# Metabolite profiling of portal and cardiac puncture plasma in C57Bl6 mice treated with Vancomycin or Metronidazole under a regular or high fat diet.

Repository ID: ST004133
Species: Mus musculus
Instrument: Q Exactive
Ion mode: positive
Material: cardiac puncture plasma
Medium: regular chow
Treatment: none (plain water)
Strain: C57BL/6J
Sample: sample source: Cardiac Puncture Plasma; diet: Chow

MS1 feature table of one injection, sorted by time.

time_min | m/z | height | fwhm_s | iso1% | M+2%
9.55 | 100.111 | 1.8e5 | 403 | - | -
9.56 | 498.307 | 7.0e5 | 8 | - | -
9.56 | 191.076 | 6.3e5 | 5 | - | -
9.56 | 185.068 | 3.9e5 | 5 | - | -
9.56 | 177.122 | 2.3e5 | 4 | - | -
9.56 | 118.085 | 1.4e6 | 1 | - | -
9.56 | 170.091 | 7.1e5 | 6 | 10 | -
9.56 | 204.133 | 6.1e5 | 4 | - | -
9.56 | 309.163 | 3.7e5 | 6 | - | -
9.56 | 248.111 | 2.3e5 | 4 | - | -
9.56 | 331.145 | 1.7e5 | 6 | - | -
9.56 | 163.132 | 7.5e5 | 87 | - | -
9.56 | 132.076 | 4.6e5 | 6 | - | -
9.57 | 205.153 | 1.7e6 | 3 | - | -
9.57 | 498.641 | 5.6e5 | 8 | - | -
9.57 | 226.115 | 3.7e5 | 4 | - | -
9.58 | 118.086 | 1.3e6 | 4 | - | -
9.58 | 143.081 | 2.3e6 | 4 | 4 | -
9.59 | 126.102 | 9.5e5 | 1 | - | -
9.60 | 132.076 | 2.9e5 | 2 | - | -
9.60 | 203.138 | 7.9e5 | 3 | 13 | -
9.60 | 171.148 | 7.9e5 | 7 | - | -
9.60 | 246.154 | 4.1e5 | 3 | 9 | -
9.60 | 225.120 | 2.2e5 | 3 | - | -
9.63 | 84.959 | 3.1e5 | 2 | - | -
9.64 | 716.930 | 1.9e5 | 12 | 56 | -
9.64 | 118.086 | 8.5e5 | 2 | - | -
9.64 | 109.075 | 7.6e5 | 2 | 7 | -
9.64 | 122.071 | 4.2e5 | 1 | - | -
9.65 | 84.959 | 3.2e5 | 6 | - | -
9.66 | 716.429 | 2.9e5 | 11 | - | -
9.67 | 191.138 | 1.1e6 | 5 | 8 | -
9.67 | 109.075 | 8.4e5 | 2 | - | -
9.67 | 127.099 | 2.2e5 | 4 | - | -
9.68 | 167.012 | 1.6e6 | 1 | - | -
9.68 | 118.086 | 6.5e5 | 4 | - | -
9.68 | 128.070 | 1.9e5 | 19 | - | -
9.68 | 483.966 | 1.7e5 | 10 | - | -
9.68 | 144.101 | 1.1e6 | 4 | 10 | -
9.68 | 760.454 | 2.4e5 | 10 | 32 | -
9.69 | 188.127 | 7.1e5 | 15 | 10 | -
9.69 | 512.982 | 7.0e5 | 9 | 71 | -
9.71 | 122.071 | 1.9e6 | 5 | 6 | -
9.71 | 167.012 | 1.5e6 | 2 | - | -
9.71 | 171.148 | 6.4e5 | 2 | - | -
9.71 | 267.105 | 5.0e5 | 5 | 17 | -
9.71 | 144.047 | 3.8e5 | 5 | - | -
9.72 | 513.651 | 2.6e5 | 7 | - | -
9.72 | 138.102 | 1.9e5 | 4 | 11 | -
9.72 | 260.170 | 2.8e5 | 4 | 13 | -
9.74 | 102.127 | 2.8e6 | 2 | - | -
9.74 | 118.086 | 5.9e5 | 6 | - | -
9.75 | 167.012 | 1.6e6 | 4 | - | -
9.75 | 84.959 | 2.8e5 | 2 | - | -
9.76 | 178.085 | 1.9e5 | 5 | - | -
9.78 | 195.122 | 7.6e5 | 459 | - | -
9.78 | 171.148 | 6.8e5 | 4 | - | -
9.78 | 84.959 | 3.0e5 | 4 | - | -
9.80 | 527.658 | 5.4e5 | 9 | 80 | -
9.80 | 174.159 | 3.5e5 | 5 | 10 | -
9.80 | 167.012 | 1.4e6 | 5 | - | -
9.82 | 130.086 | 4.5e5 | 3 | 7 | -
9.82 | 118.086 | 5.9e5 | 3 | - | -
9.82 | 208.066 | 2.4e5 | 4 | - | -
9.83 | 207.068 | 2.4e6 | 4 | 18 | -
9.83 | 451.084 | 4.8e5 | 3 | 19 | 15
9.83 | 148.042 | 5.8e5 | 3 | 7 | 6
9.83 | 229.086 | 2.3e5 | 4 | 9 | 9
9.85 | 163.132 | 7.0e5 | 11 | - | -
9.88 | 171.148 | 8.5e5 | 11 | - | -
9.88 | 118.085 | 4.4e5 | 2 | - | -
9.89 | 167.012 | 1.4e6 | 3 | - | -
9.94 | 227.112 | 9.8e5 | 5 | - | -
9.94 | 542.333 | 3.7e5 | 9 | 87 | -
9.96 | 167.012 | 1.2e6 | 2 | - | -
9.96 | 241.153 | 7.5e5 | 11 | - | -
9.96 | 118.085 | 4.2e5 | 3 | - | -
9.96 | 170.091 | 1.5e6 | 2 | - | -
9.97 | 404.172 | 7.9e5 | 4 | 21 | 5
9.98 | 128.070 | 1.8e5 | 21 | 8 | -
10.01 | 118.086 | 3.9e5 | 1 | - | -
10.01 | 167.012 | 1.2e6 | 3 | - | -
10.01 | 244.110 | 2.6e5 | 5 | 12 | -
10.02 | 102.127 | 2.6e6 | 6 | - | -
10.05 | 171.148 | 6.6e5 | 1 | - | -
10.06 | 557.007 | 2.4e5 | 9 | 80 | -
10.06 | 527.992 | 2.2e5 | 12 | - | -
10.08 | 171.148 | 6.6e5 | 3 | - | -
10.10 | 118.086 | 3.5e5 | 3 | - | -
10.10 | 124.086 | 1.8e5 | 1 | - | -
10.11 | 171.148 | 6.6e5 | 3 | - | -
10.12 | 192.073 | 2.5e5 | 9 | - | -
10.12 | 124.086 | 2.1e5 | 3 | - | -
10.13 | 118.086 | 3.4e5 | 2 | - | -
10.16 | 118.085 | 3.1e5 | 1 | - | -
10.17 | 75.100 | 4.0e5 | 1 | - | -
10.18 | 111.038 | 1.9e5 | 1 | - | -
10.20 | 75.100 | 4.4e5 | 1 | - | -
10.20 | 357.210 | 3.2e5 | 6 | - | -
10.21 | 84.959 | 2.4e5 | 24 | - | -
10.21 | 571.683 | 1.8e5 | 7 | 20 | -
10.21 | 128.070 | 1.7e5 | 10 | - | -
10.23 | 355.152 | 2.0e5 | 7 | - | -
10.23 | 167.012 | 1.1e6 | 13 | - | -
10.23 | 161.128 | 4.2e5 | 5 | 9 | -
10.23 | 118.085 | 3.2e5 | 2 | - | -
10.24 | 231.169 | 2.6e5 | 5 | 13 | -
10.25 | 102.127 | 2.5e6 | 2 | - | -
10.26 | 118.086 | 3.2e5 | 3 | - | -
10.28 | 102.127 | 2.4e6 | 2 | - | -
10.30 | 118.085 | 2.8e5 | 2 | - | -
10.32 | 177.122 | 1.8e5 | 6 | 11 | -
10.33 | 171.148 | 6.6e5 | 12 | - | -
10.33 | 188.114 | 2.3e5 | 4 | 18 | -
10.34 | 125.985 | 1.1e6 | 8 | - | -
10.38 | 139.122 | 2.0e5 | 320 | - | -
10.40 | 113.107 | 4.7e5 | 5 | 6 | -
10.43 | 198.123 | 2.2e6 | 4 | 9 | 1
10.43 | 220.104 | 2.3e5 | 5 | 12 | -
10.45 | 167.012 | 1.0e6 | 2 | - | -
10.46 | 128.070 | 1.9e5 | 6 | - | -
10.48 | 102.127 | 2.6e6 | 2 | - | -
10.48 | 118.085 | 2.9e5 | 2 | - | -
10.49 | 125.985 | 1.0e6 | 3 | - | -
10.50 | 84.959 | 2.0e5 | 6 | - | -
10.51 | 171.148 | 6.4e5 | 2 | - | -
10.52 | 173.077 | 3.5e5 | 43 | 7 | -
10.53 | 167.012 | 1.0e6 | 3 | - | -
10.54 | 118.085 | 3.2e5 | 2 | - | -
10.54 | 164.073 | 2.7e5 | 6 | - | -
10.56 | 171.148 | 6.5e5 | 2 | - | -
10.56 | 125.985 | 1.0e6 | 10 | - | -
10.57 | 102.127 | 2.7e6 | 9 | - | -
10.57 | 132.101 | 2.2e5 | 52 | - | -
10.58 | 171.148 | 6.6e5 | 8 | - | -
10.58 | 128.070 | 1.8e5 | 12 | 4 | -
10.59 | 79.021 | 2.8e6 | 2 | - | -
10.60 | 104.106 | 3.9e5 | 6 | - | -
10.61 | 296.064 | 1.8e5 | 4 | 11 | -
10.64 | 121.068 | 5.2e5 | 4 | - | -
10.64 | 84.959 | 2.0e5 | 5 | - | -
10.65 | 118.085 | 2.8e5 | 9 | - | -
10.66 | 102.127 | 2.6e6 | 1 | - | -
10.68 | 102.127 | 2.6e6 | 1 | - | -
10.68 | 75.099 | 5.0e5 | 3 | - | -
10.68 | 145.169 | 1.9e5 | 207 | - | -
10.68 | 260.195 | 1.8e5 | 5 | - | -
10.68 | 176.127 | 3.3e5 | 5 | - | -
10.70 | 102.127 | 2.7e6 | 1 | - | -
10.71 | 125.985 | 9.8e5 | 5 | - | -
10.71 | 84.959 | 2.1e5 | 19 | - | -
10.75 | 171.148 | 6.5e5 | 13 | - | -
10.79 | 79.021 | 2.8e6 | 2 | - | -
10.79 | 102.127 | 2.6e6 | 3 | - | -
10.79 | 118.085 | 2.4e5 | 18 | - | -
10.81 | 102.127 | 2.5e6 | 2 | - | -
10.82 | 125.985 | 9.0e5 | 3 | - | -
10.85 | 125.985 | 1.0e6 | 61 | - | -
10.85 | 167.012 | 9.1e5 | 4 | - | -
10.86 | 128.070 | 1.8e5 | 5 | - | -
10.88 | 167.012 | 8.6e5 | 2 | - | -
10.90 | 102.127 | 2.6e6 | 6 | - | -
10.90 | 167.012 | 8.5e5 | 4 | - | -
10.91 | 123.593 | 3.1e5 | 1 | - | -
10.93 | 123.593 | 5.4e5 | 2 | - | -
10.95 | 246.179 | 2.1e6 | 4 | 12 | 1
10.95 | 143.153 | 2.5e5 | 29 | - | -
10.99 | 102.127 | 2.5e6 | 1 | - | -
11.01 | 205.153 | 4.0e5 | 5 | 11 | -
11.02 | 79.021 | 2.7e6 | 1 | - | -
11.02 | 167.012 | 8.7e5 | 5 | - | -
11.05 | 79.021 | 2.8e6 | 2 | - | -
11.09 | 171.148 | 6.2e5 | 10 | - | -
11.09 | 102.127 | 2.6e6 | 8 | - | -
11.09 | 167.012 | 8.2e5 | 10 | - | -
11.10 | 242.640 | 2.3e6 | 6 | 24 | -
11.11 | 128.070 | 1.9e5 | 2 | - | -
11.12 | 79.021 | 2.7e6 | 2 | - | -
11.13 | 118.085 | 2.0e5 | 169 | - | -
11.14 | 132.101 | 2.1e5 | 37 | - | -
11.14 | 128.070 | 1.7e5 | 1 | 9 | -
11.21 | 129.101 | 3.2e5 | 2 | - | -
11.21 | 84.959 | 1.9e5 | 22 | - | -
11.23 | 171.148 | 6.0e5 | 5 | - | -
11.27 | 129.101 | 8.5e5 | 5 | 6 | -
11.30 | 128.070 | 1.9e5 | 14 | - | -
11.31 | 102.127 | 2.7e6 | 16 | - | -
11.31 | 184.072 | 1.7e6 | 15 | - | -
11.31 | 167.012 | 8.5e5 | 9 | - | -
11.35 | 130.085 | 3.4e5 | 7 | 8 | -
11.36 | 214.646 | 4.8e5 | 5 | 22 | -
11.36 | 84.959 | 2.1e5 | 4 | - | -
11.36 | 190.156 | 1.8e5 | 5 | - | -
11.37 | 171.148 | 6.5e5 | 2 | - | -
11.37 | 143.153 | 2.7e5 | 39 | - | -
11.41 | 171.148 | 6.0e5 | 6 | - | -
11.42 | 75.099 | 4.6e5 | 2 | - | -
11.44 | 102.127 | 2.8e6 | 2 | - | -
11.45 | 167.012 | 7.9e5 | 4 | - | -
11.45 | 79.021 | 2.8e6 | 4 | - | -
